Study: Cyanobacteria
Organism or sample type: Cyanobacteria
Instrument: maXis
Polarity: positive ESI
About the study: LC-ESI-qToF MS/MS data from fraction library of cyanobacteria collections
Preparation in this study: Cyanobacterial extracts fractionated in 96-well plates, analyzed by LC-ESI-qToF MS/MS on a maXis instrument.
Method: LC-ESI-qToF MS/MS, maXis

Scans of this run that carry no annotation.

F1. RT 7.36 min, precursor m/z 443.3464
226.1052  527, 260.9336  680, 266.8687  513, 271.1555  555, 272.1568  958, 273.0019  527, 304.9045  541, 309.8025  625, 310.2264  694, 326.9037  625, 365.1337  541, 374.8635  541, 376.2054  610, 394.1575  527, 412.2814  999, 417.1158  555, 427.3297  652, 428.3916  625, 434.2020  625, 441.2296  625, 441.3675  610, 441.7606  597

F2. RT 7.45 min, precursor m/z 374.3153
72.9090  835, 114.0357  688, 135.0032  655, 161.8950  786, 207.1654  933, 215.8323  786, 218.9010  737, 226.9584  917, 259.1682  688, 269.2595  704, 288.9156  704, 298.0624  590, 308.8919  704, 320.0495  999, 336.0071  639, 342.8812  573, 354.8600  852, 357.3195  655

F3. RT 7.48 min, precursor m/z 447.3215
123.0536  575, 166.0843  602, 175.0285  493, 199.0550  534, 204.9545  493, 243.9450  534, 249.7443  493, 293.1363  602, 305.9125  794, 343.0950  520, 365.1446  643, 370.2040  588, 404.1834  643, 407.1894  698, 412.2726  561, 413.2267  547, 418.3352  588, 426.3176  547, 442.2075  534, 444.2916  684, 444.3317  999, 445.2889  890

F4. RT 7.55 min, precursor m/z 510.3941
107.9716  107, 191.1035  70, 214.1865  68, 270.2404  999, 271.2431  291, 271.2844  103, 283.2084  75, 288.9300  68, 356.9056  70, 371.1615  73, 374.3233  95, 381.1883  68, 441.3287  77, 457.8211  62, 462.9747  62, 475.4835  70, 507.3214  84, 508.3319  84, 508.5777  98

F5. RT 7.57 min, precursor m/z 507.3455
169.0438  52, 169.0619  92, 199.0885  70, 200.1034  60, 220.9371  67, 235.1429  59, 239.1541  47, 259.1136  50, 270.2420  999, 271.2429  87, 282.0042  54, 293.1088  49, 311.2850  49, 371.1577  49, 399.3448  56, 408.3141  59, 429.0003  51, 429.3136  55, 432.1839  55, 468.3423  66, 499.9685  60, 505.3125  66

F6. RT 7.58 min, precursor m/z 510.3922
141.1594  48, 179.0845  46, 220.9456  54, 226.9519  51, 242.1512  63, 253.0439  50, 256.3021  49, 270.2426  999, 271.2480  286, 272.2475  51, 316.9734  49, 408.0322  52, 428.8225  49, 445.2161  48, 457.8077  63, 464.8685  52, 468.8327  48, 507.3233  63, 508.3228  65, 508.3472  108, 508.5338  49, 508.5746  81

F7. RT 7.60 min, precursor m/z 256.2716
55.9835  615, 102.0899  551, 109.0965  602, 119.0840  615, 120.9894  576, 125.8773  615, 130.0370  640, 144.8838  717, 155.0936  627, 166.0097  576, 185.9396  551, 185.9803  602, 192.8874  538, 200.1960  589, 200.2356  538, 213.9175  999, 214.9180  538, 216.1098  563, 224.1340  563, 231.0505  627, 233.9907  730, 254.1406  538

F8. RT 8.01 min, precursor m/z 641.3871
206.0835  582, 220.9335  557, 226.9520  999, 248.0701  557, 251.1385  632, 280.9151  506, 288.9259  569, 292.1549  506, 303.1161  557, 321.1388  518, 351.2134  506, 359.2506  557, 410.2696  607, 493.4922  594, 511.2922  594, 520.3354  544, 561.8672  506, 566.8829  518, 574.8322  607, 593.8853  569, 608.1053  518, 639.3995  986

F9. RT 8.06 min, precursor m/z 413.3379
166.1685  763, 194.9322  636, 210.0506  945, 230.9353  908, 259.1805  763, 263.0391  927, 297.1251  763, 304.9103  654, 305.2196  854, 313.1904  654, 345.1947  727, 361.9642  727, 371.1641  727, 372.1652  872, 374.9545  817, 375.1280  672, 377.3357  781, 411.1009  999, 411.2260  945, 411.5004  636

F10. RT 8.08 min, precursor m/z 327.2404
174.0711  549, 174.9964  599, 216.0569  712, 225.2134  474, 228.2397  512, 243.0965  574, 262.9206  525, 265.2543  675, 272.2352  450, 285.2782  999, 286.3084  962, 286.9036  562, 287.1969  662, 287.3109  387, 289.2746  549, 292.7200  537, 300.9756  687, 305.2438  437, 307.1868  474, 311.1476  587, 325.1604  400, 325.2716  849

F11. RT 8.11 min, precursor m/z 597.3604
136.0545  449, 226.9516  412, 247.0837  422, 254.1463  431, 266.2953  422, 275.2705  468, 278.0706  999, 282.1437  394, 286.9382  376, 292.2569  403, 295.1419  385, 295.1932  403, 314.1027  412, 353.1289  550, 485.2009  440, 536.9567  394, 553.4321  660, 564.8377  385, 579.3446  385, 586.7731  412, 594.4235  513, 594.5593  458

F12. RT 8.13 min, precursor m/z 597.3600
135.0374  671, 155.9617  639, 200.9509  688, 217.0815  721, 226.9471  655, 284.2365  721, 288.9460  999, 293.2101  917, 299.2068  639, 332.3064  606, 385.0000  639, 396.9017  802, 415.8341  639, 460.7707  721, 465.1680  737, 465.2066  606, 475.2979  786, 508.9008  623, 513.8777  721, 551.8087  671, 594.0303  802, 595.3817  721

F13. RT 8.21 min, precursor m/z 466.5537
201.1243  711, 207.8854  620, 212.1099  636, 218.1102  605, 220.9288  545, 262.9189  620, 281.0729  696, 282.8694  469, 317.2894  545, 416.4156  651, 424.1502  530, 426.1853  636, 427.1801  999, 465.0229  636

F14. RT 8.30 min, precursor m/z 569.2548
147.1134  358, 151.0274  338, 158.9656  351, 202.0565  297, 207.0998  338, 226.9447  999, 227.8919  398, 244.9218  284, 251.1930  317, 262.8815  297, 288.9218  371, 301.1764  365, 350.8933  277, 362.9242  614, 421.2369  284, 426.7191  439, 431.9473  324, 437.9690  284, 502.9973  290, 555.3014  290, 566.2809  284, 567.3326  338

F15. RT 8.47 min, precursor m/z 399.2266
156.1392  999, 163.1217  452, 185.0064  379, 207.7631  505, 210.0926  463, 217.8880  547, 243.0705  379, 262.9215  400, 272.1652  515, 286.3095  410, 297.1684  547, 307.8521  379, 310.1888  431, 333.2494  452, 340.3522  515, 347.9382  400, 351.8540  505, 356.1408  389, 372.0109  389, 380.3512  673, 383.2363  621, 396.2191  526

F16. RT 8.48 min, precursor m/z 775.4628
156.1386  86, 173.1527  62, 218.9320  63, 226.0614  69, 226.9503  90, 236.1281  57, 281.1344  61, 309.1348  55, 310.8866  58, 311.1920  61, 356.9035  55, 392.1774  65, 399.2087  999, 400.2138  380, 401.2076  247, 430.9082  61, 468.8392  79, 488.8863  58, 573.2952  57, 650.7825  61, 698.2335  61, 773.4395  68

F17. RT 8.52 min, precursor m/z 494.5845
133.9803  393, 158.8075  464, 165.0925  482, 218.9206  401, 220.9362  401, 226.9516  312, 254.1492  491, 288.9212  999, 294.8408  375, 335.1343  330, 351.1718  357, 359.1407  339, 360.8775  419, 363.2023  312, 379.9406  312, 399.2319  393, 419.8119  455, 424.8977  393, 430.9131  446, 437.2314  357, 492.5591  794

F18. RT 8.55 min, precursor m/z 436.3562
134.0954  85, 135.0487  102, 156.9945  100, 182.1138  85, 205.9945  121, 214.1762  109, 215.1880  102, 226.2205  97, 270.2416  999, 270.8801  95, 271.2461  259, 288.9286  123, 299.8676  88, 301.9041  95, 303.2332  90, 320.8600  128, 337.1297  123, 355.8746  93, 371.1625  78, 390.9965  100, 424.7758  93

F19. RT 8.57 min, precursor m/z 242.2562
73.9539  856, 113.0555  999, 163.9974  892, 184.8930  767, 204.0485  678, 210.1248  482, 223.1363  678, 224.2404  625, 240.1562  785

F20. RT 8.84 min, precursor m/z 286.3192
102.0924  44, 158.1568  44, 220.9404  74, 239.1111  54, 244.2494  42, 245.8537  45, 265.0022  41, 269.8573  40, 277.0604  48, 284.2941  999

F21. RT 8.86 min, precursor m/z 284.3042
71.0754  500, 77.0877  462, 102.0900  999, 103.1018  500, 116.0699  587, 158.1645  437, 171.1644  500, 187.0051  475, 194.1833  662, 201.9968  500, 207.1025  462, 207.2170  512, 213.2064  574, 216.9096  512, 238.2505  562, 243.1313  487, 247.2419  550, 249.1252  550, 265.2506  749, 268.3030  650, 282.2852  874

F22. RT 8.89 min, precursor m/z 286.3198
284.2953  999

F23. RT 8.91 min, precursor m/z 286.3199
132.1627  106, 139.1124  92, 145.1066  94, 152.9721  81, 160.8836  85, 205.8611  90, 220.9280  156, 220.9487  90, 233.9724  75, 238.9417  90, 243.2519  98, 262.7747  90, 267.1734  73, 268.2935  87, 284.2951  999, 284.7775  75

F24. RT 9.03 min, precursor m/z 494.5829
90.9756  398, 158.9836  292, 226.9534  625, 242.2815  300, 243.2799  284, 270.3137  658, 288.9215  780, 294.9375  560, 303.0613  341, 316.2990  463, 321.2214  308, 350.1595  325, 358.1395  333, 364.2206  317, 378.8799  308, 381.3007  341, 399.2134  495, 423.3477  999, 424.3453  520, 455.1362  219, 456.1448  463, 462.3239  398

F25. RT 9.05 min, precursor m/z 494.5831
96.0905  317, 113.1342  323, 115.1133  263, 158.9885  293, 173.1195  257, 204.0066  275, 220.9350  305, 226.9523  999, 242.2876  269, 243.2847  317, 264.9273  275, 360.8899  269, 381.2953  359, 382.3099  455, 418.1269  275, 423.3387  455, 424.8944  287, 463.2763  323, 466.2082  293, 469.1043  269, 483.4743  299, 492.5370  263

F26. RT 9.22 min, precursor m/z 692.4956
66.9868  340, 123.1125  292, 158.9640  326, 216.9288  367, 219.1001  319, 220.9331  367, 226.9507  999, 243.1640  340, 244.8270  326, 265.2503  292, 275.1610  306, 294.9431  299, 311.2976  292, 362.9404  347, 385.2260  415, 389.2514  299, 425.1287  313, 425.9086  360, 466.8770  394, 489.9137  333, 491.8745  285, 492.8900  306

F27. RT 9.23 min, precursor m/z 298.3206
140.9178  45, 161.0218  53, 172.0340  60, 227.9565  51, 231.1009  82, 254.9840  56, 255.9509  46, 256.2641  999, 257.0281  55, 257.2644  237, 274.2738  60, 296.2877  47

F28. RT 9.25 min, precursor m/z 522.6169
109.1002  881, 158.9805  661, 205.9289  694, 246.8582  745, 252.9103  728, 263.1254  661, 271.3163  525, 279.2861  644, 316.2218  779, 317.0681  796, 320.8815  661, 369.1615  830, 394.3879  914, 479.1899  661, 479.2651  999, 480.2752  592, 481.2831  610, 519.3091  661, 519.3582  592, 520.5837  576

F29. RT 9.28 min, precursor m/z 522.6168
159.9781  456, 182.8854  506, 237.1019  543, 252.8755  444, 253.1065  456, 265.1435  518, 268.2990  617, 270.3161  999, 272.3100  481, 360.8018  481, 387.2284  432, 388.8391  456, 408.8232  568, 475.8156  494, 479.2549  617, 480.1662  568, 480.2809  345, 519.0462  617, 519.3720  420

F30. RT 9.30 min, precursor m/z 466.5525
125.1009  824, 171.1372  714, 209.7556  666, 226.9480  761, 249.0294  967, 258.8848  761, 270.1468  729, 272.9636  666, 288.9183  729, 306.7116  666, 309.8596  761, 329.8508  714, 350.0573  840, 364.7089  729, 366.3105  729, 399.7086  999, 407.3666  666, 422.7479  808, 424.1524  808, 431.8094  729, 464.3391  714, 464.7165  682

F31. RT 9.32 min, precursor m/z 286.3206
97.0599  937, 172.1774  999, 220.8973  749, 220.9348  770, 242.0324  874, 244.1577  853, 284.2943  895

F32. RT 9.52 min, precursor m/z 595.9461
83.9895  511, 158.9602  466, 178.1157  533, 193.1158  477, 226.9434  999, 236.9850  500, 240.0860  488, 265.1689  500, 288.1035  488, 340.3542  466, 358.1414  455, 402.2945  488, 444.0140  444, 456.8184  511, 457.9291  477, 463.8758  433, 524.8098  411, 553.4491  533, 554.0251  400, 561.7567  577, 584.9218  455, 587.3595  544

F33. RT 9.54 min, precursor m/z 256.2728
90.8859  799, 103.8520  844, 113.9392  821, 180.9872  932, 186.8812  844, 212.2005  910, 231.0671  932, 235.1443  977, 239.0940  844, 254.0699  999

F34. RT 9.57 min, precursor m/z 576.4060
226.9448  973, 286.3028  519, 288.9172  506, 336.9978  467, 373.1555  999, 379.9477  713, 382.8273  532, 421.2271  597, 441.8195  506, 442.2881  506, 492.5317  506, 540.8585  597, 544.3163  519, 565.4084  532, 565.9006  519, 573.3912  779, 573.4401  519, 573.8932  597, 574.3622  480, 574.4044  947, 574.8541  506, 574.9019  584

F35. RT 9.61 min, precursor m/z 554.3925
194.9964  443, 210.1230  415, 325.2716  396, 353.8035  415, 371.1617  725, 402.2971  424, 404.3432  405, 417.2397  452, 428.1683  405, 533.4551  386, 542.4180  424, 543.8370  509, 550.6146  405, 550.8995  443, 551.3451  452, 551.6268  829, 551.8200  443, 551.8940  924, 552.3319  509, 552.3961  999, 552.6243  405, 552.8882  490

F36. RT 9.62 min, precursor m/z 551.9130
133.1024  810, 144.0683  775, 159.0164  620, 173.1564  827, 177.1117  689, 212.9564  638, 220.9312  603, 226.9523  706, 237.1030  672, 278.1446  638, 299.2079  758, 352.3938  775, 358.1624  706, 362.9346  689, 403.8911  724, 417.2287  999, 455.0664  827, 493.8030  741, 510.9967  724, 543.3738  655, 548.5900  930, 549.3491  620

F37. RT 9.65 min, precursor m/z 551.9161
157.8590  803, 220.9339  744, 242.9261  803, 278.9379  744, 290.9322  685, 332.9205  999, 400.8291  861, 523.5504  783, 543.3863  842, 549.2830  470

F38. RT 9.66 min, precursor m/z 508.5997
163.0740  830, 169.0590  660, 226.9488  999, 242.2811  610, 247.0402  593, 256.2939  491, 261.1511  644, 289.1189  644, 306.8946  644, 311.2985  830, 371.8396  610, 432.2865  677, 439.1430  559, 441.3028  864, 460.1778  694, 475.7906  711, 490.5571  796, 491.4610  660, 506.5385  881, 506.6146  593

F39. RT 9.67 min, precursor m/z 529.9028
133.0838  486, 185.8905  565, 218.8975  579, 226.9507  999, 233.1145  526, 254.1402  736, 276.1480  670, 293.2956  579, 364.8317  657, 395.2310  539, 396.2206  644, 430.9181  749, 441.0060  710, 441.7962  539, 491.4258  500, 492.9974  579, 495.3419  513, 502.3730  552, 521.8801  880, 526.8104  644, 527.3266  526, 527.3964  579

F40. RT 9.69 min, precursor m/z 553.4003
127.1511  670, 210.1203  472, 220.8988  472, 235.1736  549, 288.9202  516, 301.7295  637, 332.2099  483, 352.9172  516, 369.4273  516, 430.9139  999, 459.2917  472, 471.8029  483, 483.2609  691, 485.3279  505, 515.0626  472, 518.3401  615, 538.4861  505, 542.3947  494, 543.3799  658, 550.4096  626, 551.6359  604, 551.8157  560

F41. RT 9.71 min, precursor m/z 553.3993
188.1007  396, 276.1538  333, 336.9344  381, 350.8269  317, 371.2425  412, 381.2975  333, 392.3141  373, 420.8911  325, 482.5569  333, 486.8590  333, 499.9379  381, 520.3328  357, 545.4396  325, 550.2510  373, 550.5179  333, 550.6311  999, 550.9093  381, 551.3842  404, 551.5896  349, 551.6241  333, 551.8392  515, 551.8765  357

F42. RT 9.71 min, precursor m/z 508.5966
125.1285  543, 226.9542  720, 242.2850  647, 257.1381  705, 260.1303  558, 284.3418  529, 299.8142  720, 329.2408  543, 341.3428  632, 373.2119  750, 374.8861  617, 397.2280  602, 435.3632  764, 439.1373  867, 462.7569  529, 492.5528  588, 493.5470  588, 499.3552  602, 505.3198  999, 506.5132  676, 506.5580  647

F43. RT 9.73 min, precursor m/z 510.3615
166.0869  54, 188.1007  54, 210.1175  67, 226.9462  53, 237.8085  55, 298.1902  68, 345.9022  44, 350.1937  63, 371.1544  46, 373.2059  94, 411.7074  52, 416.2420  44, 442.8775  47, 453.7774  55, 475.4018  60, 483.5761  69, 489.8143  47, 499.3566  77, 507.3141  72, 507.4812  48, 508.3602  44, 508.5813  999

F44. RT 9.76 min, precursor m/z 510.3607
174.9344  76, 177.1125  91, 226.2613  97, 226.9532  83, 229.1138  91, 262.9051  112, 270.3098  87, 271.7446  78, 285.8278  70, 296.1158  101, 302.1386  95, 372.1683  101, 374.2134  120, 411.4866  95, 427.2483  78, 440.1568  85, 441.3140  112, 470.3792  74, 499.3412  81, 502.6752  107, 507.5612  114, 508.5829  999

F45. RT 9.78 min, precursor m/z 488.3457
135.1076  725, 158.9668  661, 182.9675  564, 226.9532  741, 240.9585  693, 288.9174  612, 307.1674  757, 352.8993  628, 356.9255  580, 373.0238  628, 421.2308  645, 427.3628  628, 477.3352  548, 477.8440  677, 478.3564  628, 485.3051  677, 485.3395  934, 485.7892  999, 486.3676  580, 486.4956  757

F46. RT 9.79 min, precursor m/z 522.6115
141.0536  376, 158.9700  475, 184.8844  999, 218.9310  415, 226.9539  465, 268.1446  396, 270.3224  386, 277.8699  465, 345.8177  514, 352.8544  396, 378.2618  366, 386.8515  346, 387.8228  415, 390.8501  346, 417.2379  415, 417.4128  544, 464.5224  514, 467.8443  504, 489.3325  593, 497.7877  356, 519.8573  415, 520.5801  762

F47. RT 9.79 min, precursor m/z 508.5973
133.0867  506, 226.9499  582, 244.1226  645, 250.1413  632, 256.3052  556, 270.3061  455, 271.3180  569, 294.9455  455, 306.8986  392, 308.8822  999, 311.3106  455, 363.7853  531, 371.1761  430, 397.2294  594, 479.8253  518, 486.1577  455, 487.8221  607

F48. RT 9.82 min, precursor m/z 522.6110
135.1028  355, 149.0453  364, 154.0721  345, 178.9414  355, 182.8973  364, 184.8919  560, 226.2457  411, 270.3112  523, 272.3150  420, 288.9207  401, 316.8505  420, 320.8602  831, 341.0895  458, 353.0559  401, 388.8517  355, 395.2167  336, 411.1506  383, 436.4978  504, 454.1931  467, 477.2390  458, 488.3227  999, 520.5764  588

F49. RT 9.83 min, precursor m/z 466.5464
135.0546  423, 215.2575  461, 234.9059  452, 240.2673  442, 254.1481  404, 262.2343  528, 265.9564  423, 329.2372  999, 330.8486  432, 330.9110  432, 334.8675  509, 373.2092  538, 379.2071  413, 385.3700  413, 394.0988  471, 422.9484  413, 431.2968  452, 443.2263  423, 443.3604  423, 463.2942  740, 464.5064  519, 464.5450  509

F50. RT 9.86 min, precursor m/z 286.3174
97.1003  350, 97.9413  570, 128.1161  420, 178.9873  360, 220.9353  650, 253.0932  550, 267.1133  380, 269.2086  470, 284.2900  999, 284.3330  400

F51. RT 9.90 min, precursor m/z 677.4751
184.8930  376, 219.1122  360, 226.9494  426, 237.1482  376, 296.9742  540, 362.9246  467, 387.1791  450, 404.9075  999, 404.9342  467, 430.9160  663, 463.5490  434, 472.8364  393, 472.9006  614, 474.8159  376, 543.8237  549, 553.6547  426, 563.7248  368, 621.0427  409, 673.4396  368, 673.5480  376, 673.8993  385, 675.4589  786

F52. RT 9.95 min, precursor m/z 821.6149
147.0013  261, 158.9620  267, 201.1349  254, 226.9522  999, 231.1566  341, 242.9234  292, 244.9280  298, 281.1832  248, 282.0782  261, 320.8730  323, 357.1474  242, 362.9243  273, 405.0531  273, 429.2435  279, 431.9375  254, 549.0588  410, 601.9137  279, 685.3196  273, 691.5380  298, 710.6216  285, 773.1834  267, 783.7824  261

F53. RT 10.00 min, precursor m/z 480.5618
107.9694  452, 158.9646  596, 162.9381  432, 172.1173  461, 197.9709  394, 232.1027  375, 238.9033  404, 243.2876  461, 254.2850  394, 256.3008  413, 268.8203  413, 356.8964  432, 413.2664  999, 414.2690  567, 416.8937  423, 435.7390  423, 437.8143  423, 441.3062  528, 444.8094  634, 445.2865  557, 462.4595  548, 473.2456  461

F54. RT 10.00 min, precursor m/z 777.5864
158.9595  779, 174.9402  864, 184.9707  728, 226.9509  610, 243.1945  745, 270.3199  762, 389.2595  643, 402.8423  796, 413.2726  643, 430.9096  796, 442.8836  694, 480.5505  643, 486.8438  677, 488.2894  677, 643.4148  610, 646.4874  847, 651.4807  610, 692.8257  660, 694.4288  610, 774.6000  711, 775.3756  694, 775.5760  999

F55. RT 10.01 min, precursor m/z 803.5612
189.0139  48, 226.9476  80, 301.1366  128, 410.4663  45, 413.2638  999, 414.2672  411, 415.2695  47, 430.9056  45, 498.8955  48

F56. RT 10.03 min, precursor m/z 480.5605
219.2585  105, 225.1524  78, 226.9565  121, 242.9308  101, 254.2881  134, 263.1603  83, 274.8273  87, 301.1373  123, 391.7565  116, 394.2560  116, 409.3304  92, 411.3136  145, 413.2643  999, 413.3501  78, 414.2685  427, 415.2720  94, 444.3002  92, 446.7867  110, 477.3235  83, 478.3466  65

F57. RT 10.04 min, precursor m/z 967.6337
200.9471  63, 216.9320  66, 243.9492  72, 306.8913  66, 324.8250  83, 429.2306  89, 448.8670  75, 480.2713  91, 494.5639  851, 495.2981  999, 495.5669  442, 496.3038  276, 496.9015  65, 497.2997  118, 521.3979  65, 536.3160  85, 577.5397  75, 582.1982  77, 701.2894  80, 780.6373  68, 819.8076  75, 879.7085  68

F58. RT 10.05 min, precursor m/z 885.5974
243.9400  68, 329.7567  47, 362.9351  59, 405.2664  53, 410.4720  85, 411.4833  66, 413.2626  370, 414.2664  120, 480.7121  54, 492.5479  72, 494.5605  589, 495.2980  999, 495.5652  380, 496.3007  418, 496.3608  60, 496.5676  104, 497.3035  82, 560.8632  53, 562.7404  50, 881.5810  61, 881.6755  48, 882.6271  56

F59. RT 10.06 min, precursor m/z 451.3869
123.0411  54, 180.9468  56, 189.0116  54, 203.0712  61, 211.9773  51, 229.2347  62, 241.2003  56, 244.9317  49, 259.0255  59, 294.6970  55, 360.8472  56, 381.3150  51, 413.2645  999, 413.3423  64, 414.2686  117, 431.2688  84, 449.3227  64

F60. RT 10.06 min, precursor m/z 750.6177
301.1401  116, 360.3211  64, 413.2643  999, 414.2664  256, 415.2625  68, 709.3732  67, 710.3955  43, 711.3698  58, 712.3699  51

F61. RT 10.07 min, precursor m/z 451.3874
116.9749  187, 257.0344  144, 268.9708  184, 359.2542  126, 387.8362  213, 390.2226  126, 413.2623  999, 414.2651  130, 449.1840  133

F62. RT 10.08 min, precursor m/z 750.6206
158.9623  119, 184.8952  52, 226.9502  100, 230.9253  52, 279.2328  46, 301.1407  75, 359.0694  55, 382.8441  56, 388.8480  50, 410.4793  46, 413.2654  999, 414.2699  268, 415.2729  99, 430.9080  52, 431.9183  81, 496.5786  43, 633.6859  45, 709.3933  138, 710.3817  57, 711.3751  67, 739.1667  43, 747.5090  47

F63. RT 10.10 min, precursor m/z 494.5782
150.0904  257, 155.0678  251, 158.0656  257, 158.9664  310, 162.1521  333, 226.9513  999, 227.0245  245, 235.1236  245, 242.2886  427, 268.2961  292, 271.3269  280, 288.9247  619, 294.9463  269, 319.2446  298, 340.9890  304, 385.1883  345, 428.2914  275, 439.3742  286, 443.4254  269, 491.3076  397, 492.5536  602, 492.8349  280
